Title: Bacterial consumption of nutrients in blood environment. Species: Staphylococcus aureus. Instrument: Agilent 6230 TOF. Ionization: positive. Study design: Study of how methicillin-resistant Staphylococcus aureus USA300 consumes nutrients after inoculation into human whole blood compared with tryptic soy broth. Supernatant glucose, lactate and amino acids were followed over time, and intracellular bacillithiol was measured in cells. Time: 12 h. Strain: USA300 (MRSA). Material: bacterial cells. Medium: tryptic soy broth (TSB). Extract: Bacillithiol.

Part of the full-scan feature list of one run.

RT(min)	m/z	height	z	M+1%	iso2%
1.26	421.267	3.0e4	-	-	-
1.26	493.262	2.8e4	-	-	-
1.26	614.486	2.5e4	-	-	-
1.26	551.508	2.3e4	-	-	-
1.26	570.460	2.2e4	-	-	-
1.26	168.140	1.8e4	-	-	-
1.26	317.147	1.7e4	-	-	-
1.26	476.331	1.7e4	-	-	-
1.26	422.248	1.6e4	-	-	-
1.26	152.073	1.5e4	-	-	-
1.26	168.068	1.1e4	-	-	-
1.26	182.124	9.4e3	-	-	-
1.27	112.039	3.1e4	-	-	-
1.27	216.092	2.7e4	-	-	-
1.27	206.073	2.7e4	-	-	-
1.27	717.350	1.9e4	-	-	-
1.27	99.081	1.8e4	-	-	-
1.27	388.253	1.8e4	-	-	-
1.27	279.217	1.3e4	-	-	-
1.29	116.106	4.6e4	-	-	-
1.29	114.095	4.3e4	-	-	-
1.29	190.075	4.3e4	-	-	-
1.29	162.150	3.5e4	-	-	-
1.29	324.120	2.9e4	-	-	-
1.29	280.102	2.8e4	-	-	-
1.29	271.158	2.7e4	-	-	-
1.29	176.058	2.1e4	-	-	-
1.29	104.072	1.7e4	-	-	-
1.29	85.078	1.7e4	-	-	-
1.29	440.217	1.6e4	-	-	-
1.29	286.099	1.5e4	-	-	-
1.29	217.112	1.5e4	-	-	-
1.29	151.124	9.3e3	-	-	-
1.29	325.232	8.5e3	-	-	-
1.31	188.180	3.8e4	-	-	-
1.31	55.054	3.8e4	-	-	-
1.31	189.188	2.9e4	-	-	-
1.31	115.118	2.8e4	-	-	-
1.31	370.228	2.4e4	1	36	-
1.31	132.136	1.7e4	-	-	-
1.31	90.057	1.7e4	-	-	-
1.31	256.081	1.6e4	-	-	-
1.31	765.561	1.3e4	-	-	-
1.31	70.069	1.2e4	-	-	-
1.31	329.291	1.1e4	-	-	-
1.31	1117.552	7.5e3	-	-	-
1.32	152.145	4.1e4	1	18	-
1.32	175.171	3.3e4	-	-	-
1.32	279.165	1.8e4	-	-	-
1.32	809.584	1.7e4	-	-	-
1.32	83.085	1.1e4	-	-	-
1.32	62.051	8.2e3	-	-	-
1.34	149.121	3.2e4	-	-	-
1.34	1000.785	1.8e4	1	69	-
1.34	944.717	1.4e4	1	67	-
1.34	750.408	1.2e4	1	60	70
1.34	173.153	1.2e4	-	-	-
1.34	767.565	7.9e3	-	-	-
1.34	217.190	7.3e3	-	-	-
1.36	104.034	5.8e3	-	-	-
1.36	924.014	5.7e3	-	-	-
1.36	515.418	5.7e3	-	-	-
1.37	413.225	7.3e3	-	-	-
1.37	715.549	6.2e3	-	-	-
1.44	518.348	1.0e4	-	-	-
1.44	515.245	9.8e3	-	-	-
1.46	297.066	3.9e4	-	-	-
1.46	269.107	3.6e4	-	-	-
1.46	963.517	2.4e4	-	-	-
1.46	479.247	1.8e4	-	-	-
1.46	941.536	1.5e4	-	-	-
1.46	92.071	7.0e3	-	-	-
1.46	200.060	6.6e3	-	-	-
1.46	519.358	6.3e3	-	-	-
1.46	600.560	5.5e3	-	-	-
1.47	457.263	4.4e4	1	27	-
1.47	499.310	3.2e4	1	27	-
1.47	565.569	2.9e4	-	-	-
1.47	172.120	2.1e4	-	-	-
1.47	439.253	1.9e4	-	-	-
1.47	228.202	1.3e4	-	-	-
1.47	481.297	1.3e4	-	-	-
1.47	467.278	1.2e4	-	-	-
1.47	285.105	8.9e3	-	-	-
1.47	439.387	8.7e3	-	-	-
1.47	219.063	7.5e3	-	-	-
1.47	459.313	7.2e3	-	-	-
1.49	152.145	4.0e4	-	-	-
1.49	901.586	3.9e4	1	54	-
1.49	896.630	3.7e4	-	-	-
1.49	495.313	3.4e4	1	29	-
1.49	535.306	2.8e4	-	-	-
1.49	299.265	2.5e4	-	-	-
1.49	527.340	2.1e4	-	-	-
1.49	399.256	1.9e4	-	-	-
1.49	350.150	1.8e4	-	-	-
1.49	232.092	1.7e4	-	-	-
1.49	482.411	1.4e4	-	-	-
1.49	377.333	1.2e4	-	-	-
1.49	536.303	1.1e4	-	-	-
